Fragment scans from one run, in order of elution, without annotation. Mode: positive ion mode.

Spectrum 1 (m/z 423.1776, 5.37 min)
142.9379 <100>; 365.1748 <13>; 173.0904 <12>; 299.1176 <12>;
116.0027 <12>; 290.1342 <11>; 198.9299 <11>; 276.1904 <11>;
268.2669 <11>; 110.0543 <10>; 210.1727 <10>; 421.2076 <10>;
343.2104 <10>; 329.2047 <10>

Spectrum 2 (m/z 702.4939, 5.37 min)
288.2910 <100>; 184.0733 <63>; 303.2258 <14>; 289.2923 <11>;
437.1974 <9>; 135.0598 <7>; 146.1427 <7>; 414.2645 <7>;
342.2500 <7>; 286.2840 <7>; 324.2425 <6>; 376.0959 <6>;
340.0251 <6>; 417.2151 <6>

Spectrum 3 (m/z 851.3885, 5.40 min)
437.1928 <100>; 808.0193 <18>; 438.1927 <17>; 281.1476 <11>;
169.1613 <10>; 352.8066 <9>; 378.3003 <9>; 575.0641 <9>;
439.1865 <8>; 619.6086 <8>; 434.1848 <8>; 658.9105 <8>;
168.0308 <8>; 334.8035 <8>

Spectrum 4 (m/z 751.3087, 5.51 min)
437.1940 <100>; 438.2001 <41>; 453.1642 <18>; 302.1330 <15>;
437.0187 <13>; 427.1517 <12>; 440.2128 <12>; 617.0977 <11>;
356.2688 <10>; 119.0692 <10>; 334.3091 <10>; 339.3215 <10>;
622.3033 <10>; 333.2849 <10>

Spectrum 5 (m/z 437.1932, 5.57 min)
437.1913 <100>; 125.0243 <10>; 333.9784 <9>; 379.2171 <8>;
244.1092 <8>; 209.0415 <7>; 372.4120 <7>; 285.1177 <7>;
186.9808 <7>; 201.0098 <7>; 413.1604 <7>; 245.0231 <6>;
253.1987 <6>; 303.1255 <6>

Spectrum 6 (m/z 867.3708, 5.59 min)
453.1683 <100>; 454.1697 <28>; 455.1684 <18>; 437.1985 <6>;
438.1985 <5>; 119.0872 <3>; 389.9329 <3>; 409.8339 <3>;
359.9250 <2>; 422.0931 <2>

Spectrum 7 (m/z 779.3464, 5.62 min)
437.1950 <100>; 438.1974 <25>; 154.0618 <12>; 393.3203 <11>;
439.2117 <11>; 365.2928 <11>; 203.0415 <10>; 464.9608 <10>;
454.1545 <10>; 493.2253 <10>; 544.0790 <9>; 249.1102 <9>;
608.0903 <9>; 199.1628 <9>

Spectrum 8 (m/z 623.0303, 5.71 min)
623.0293 <100>; 540.0095 <95>; 557.9993 <50>; 415.9855 <43>;
559.0023 <40>; 140.0674 <37>; 327.0401 <36>; 265.1826 <35>;
366.2008 <35>; 148.0592 <32>; 365.1332 <31>; 120.0778 <31>;
453.2394 <31>; 351.9709 <30>

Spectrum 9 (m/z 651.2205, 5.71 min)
337.1048 <100>; 338.1049 <38>; 337.2286 <21>; 335.2167 <16>;
437.1804 <14>; 339.1145 <14>; 131.0814 <13>; 261.1583 <13>;
355.1179 <13>; 339.1706 <11>; 340.1128 <11>; 405.1632 <11>;
438.2016 <11>; 143.0758 <11>

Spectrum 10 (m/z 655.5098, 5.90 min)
339.2516 <100>; 340.2554 <24>; 337.1057 <15>; 341.2751 <14>;
338.2492 <13>; 357.2364 <12>; 309.1148 <9>; 594.3802 <9>;
313.2697 <8>; 506.3478 <8>; 243.1292 <8>; 185.0833 <8>;
281.1448 <8>; 466.4366 <8>

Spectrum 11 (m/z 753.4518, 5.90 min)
437.1926 <100>; 438.1937 <37>; 339.2498 <30>; 340.2551 <15>;
444.0366 <12>; 338.2757 <12>; 437.2458 <12>; 439.1962 <12>;
204.0898 <11>; 133.0576 <11>; 377.3042 <11>; 564.1896 <10>;
282.1322 <9>; 437.1356 <9>

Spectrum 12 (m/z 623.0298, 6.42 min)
283.0191 <100>; 623.0293 <91>; 265.0069 <61>; 539.9993 <52>;
365.1350 <42>; 341.3066 <39>; 455.9816 <36>; 322.2674 <33>;
619.3248 <32>; 242.2867 <29>; 296.2606 <28>; 366.1591 <28>;
437.3843 <28>; 307.3136 <26>

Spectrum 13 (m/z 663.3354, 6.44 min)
365.1346 <100>; 366.1415 <32>; 663.3365 <31>; 371.1581 <14>;
365.0495 <11>; 435.0959 <11>; 133.0896 <11>; 320.2745 <11>;
219.0715 <10>; 165.0834 <10>; 294.1944 <9>; 312.6860 <9>;
255.2146 <9>; 335.2695 <9>

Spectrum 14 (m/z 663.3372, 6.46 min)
365.1331 <100>; 366.1376 <35>; 663.3345 <15>; 544.3400 <9>;
221.2570 <9>; 133.0841 <8>; 363.1718 <8>; 268.1073 <8>;
322.2401 <7>; 349.2725 <7>; 365.1883 <7>; 140.1426 <7>;
321.9093 <7>; 242.2928 <7>

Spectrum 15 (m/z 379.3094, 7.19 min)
379.3123 <100>; 147.0813 <13>; 105.0677 <11>; 91.0518 <10>;
189.0551 <9>; 184.0785 <9>; 267.2130 <9>; 134.9997 <9>;
143.0878 <9>; 173.0799 <8>; 254.8082 <8>; 368.8571 <8>;
257.1139 <8>; 307.2231 <8>

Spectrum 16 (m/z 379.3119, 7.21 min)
379.3112 <100>; 139.0531 <14>; 329.0963 <13>; 175.1179 <12>;
320.2035 <12>; 182.0843 <11>; 362.3391 <11>; 316.1967 <10>;
215.1323 <10>; 269.2641 <10>; 130.0864 <9>; 121.1038 <9>;
183.0848 <9>; 183.1036 <9>

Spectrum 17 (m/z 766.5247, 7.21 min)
184.0730 <100>; 589.4775 <21>; 186.0768 <16>; 98.9867 <16>;
607.5021 <14>; 289.1667 <13>; 207.1149 <12>; 136.1246 <12>;
335.1895 <12>; 507.3955 <12>; 221.1300 <11>; 366.3306 <11>;
164.9328 <11>; 277.2276 <11>

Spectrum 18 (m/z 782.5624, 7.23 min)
184.0729 <100>; 146.9850 <20>; 203.1435 <12>; 310.1255 <12>;
724.4922 <12>; 579.1216 <10>; 437.3058 <10>; 162.9628 <9>;
176.0266 <9>; 239.2426 <9>; 399.3034 <9>; 426.1873 <9>;
290.8495 <9>; 403.3013 <8>

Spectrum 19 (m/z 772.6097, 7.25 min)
184.0735 <100>; 185.0758 <14>; 630.5123 <11>; 517.0486 <9>;
437.3013 <9>; 284.3330 <9>; 321.2820 <9>; 500.8827 <9>;
321.2496 <8>; 184.1230 <8>; 142.9523 <8>; 485.2406 <8>;
631.5583 <8>; 124.9999 <8>

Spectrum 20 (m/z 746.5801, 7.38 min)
184.0741 <100>; 605.5557 <41>; 204.0880 <31>; 606.5530 <28>;
185.0714 <22>; 339.2926 <21>; 250.1874 <20>; 345.3091 <19>;
168.0648 <18>; 184.1110 <17>; 364.0932 <17>; 461.2691 <16>;
744.6135 <16>; 325.2672 <16>

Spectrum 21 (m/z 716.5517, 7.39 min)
133.0860 <100>; 184.0753 <93>; 177.1136 <48>; 264.2613 <29>;
503.2984 <28>; 265.1569 <24>; 138.0564 <22>; 485.2804 <21>;
98.0692 <20>; 574.4841 <20>; 129.0617 <19>; 241.2545 <19>;
204.0860 <18>; 415.1107 <18>

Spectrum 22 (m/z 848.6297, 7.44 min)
184.0739 <100>; 285.2746 <18>; 133.0867 <15>; 329.3097 <14>;
177.1098 <14>; 265.1700 <13>; 183.9138 <12>; 184.9126 <11>;
309.1909 <10>; 111.1202 <10>; 327.2014 <10>; 809.6357 <10>;
125.0064 <10>; 144.0641 <10>

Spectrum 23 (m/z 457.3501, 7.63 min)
457.3528 <100>; 130.0676 <32>; 325.3110 <32>; 392.3237 <27>;
184.0756 <26>; 174.1470 <21>; 383.3459 <21>; 439.3480 <20>;
438.3372 <16>; 134.9976 <14>; 170.0984 <14>; 454.3508 <12>;
392.3594 <12>; 378.3217 <12>

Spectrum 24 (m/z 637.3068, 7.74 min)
581.2442 <100>; 525.1851 <44>; 582.2424 <20>; 526.1725 <16>;
393.0825 <16>; 239.0460 <16>; 341.1444 <16>; 393.0898 <16>;
166.9276 <12>; 253.2720 <12>; 379.2812 <11>; 179.1046 <10>;
184.0713 <10>; 166.1247 <10>

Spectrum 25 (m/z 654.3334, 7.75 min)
581.2449 <100>; 637.3113 <69>; 638.3116 <49>; 327.2302 <23>;
349.2103 <22>; 264.2881 <21>; 639.3074 <21>; 639.4229 <21>;
527.2966 <20>; 393.0990 <19>; 525.1713 <18>; 291.2191 <18>;
543.4999 <18>; 264.2764 <16>

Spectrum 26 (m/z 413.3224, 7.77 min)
413.3255 <100>; 184.0740 <22>; 264.2719 <21>; 307.2652 <13>;
97.0718 <11>; 322.2343 <11>; 140.1425 <11>; 105.0332 <11>;
319.1907 <10>; 175.1206 <10>; 375.2181 <10>; 111.0639 <9>;
131.0816 <9>; 232.1446 <9>

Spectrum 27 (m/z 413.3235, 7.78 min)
413.3244 <100>; 184.0755 <11>; 130.0887 <11>; 151.1532 <11>;
336.2124 <11>; 140.0697 <10>; 109.1012 <10>; 185.0991 <10>;
97.1030 <10>; 156.0839 <10>; 166.0858 <9>; 124.9940 <9>;
245.1195 <9>; 125.1020 <9>

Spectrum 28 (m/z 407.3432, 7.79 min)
407.3435 <100>; 184.0708 <13>; 264.2771 <10>; 182.0934 <5>;
405.3998 <5>; 185.0775 <5>; 405.4311 <5>; 133.0835 <5>;
105.9415 <5>; 161.1356 <5>; 135.1105 <4>; 309.0756 <4>;
177.1093 <4>; 379.1976 <4>

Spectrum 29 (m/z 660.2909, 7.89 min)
264.2677 <100>; 520.5077 <62>; 660.2857 <49>; 600.4805 <36>;
280.2635 <34>; 131.0972 <33>; 502.4914 <33>; 521.5170 <29>;
521.4456 <29>; 331.1852 <28>; 130.1044 <26>; 383.3346 <26>;
349.2123 <26>; 265.2691 <25>

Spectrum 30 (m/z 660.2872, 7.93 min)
520.5090 <100>; 660.2960 <88>; 264.2743 <61>; 502.5030 <57>;
503.4997 <43>; 182.1925 <38>; 521.5243 <38>; 522.5148 <37>;
333.2737 <37>; 202.0509 <36>; 333.2416 <35>; 286.3136 <34>;
315.1260 <34>; 184.0743 <34>

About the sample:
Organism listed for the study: Pseudomonas aeruginosa group
Acquired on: maXis
Study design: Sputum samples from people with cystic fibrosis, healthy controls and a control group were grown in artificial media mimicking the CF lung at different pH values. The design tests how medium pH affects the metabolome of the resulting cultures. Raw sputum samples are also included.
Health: cystic fibrosis
Setting: pH 85
Material: sputum culture in artificial CF medium
Data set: WinCF pH Experiments
Tags: cystic fibrosis
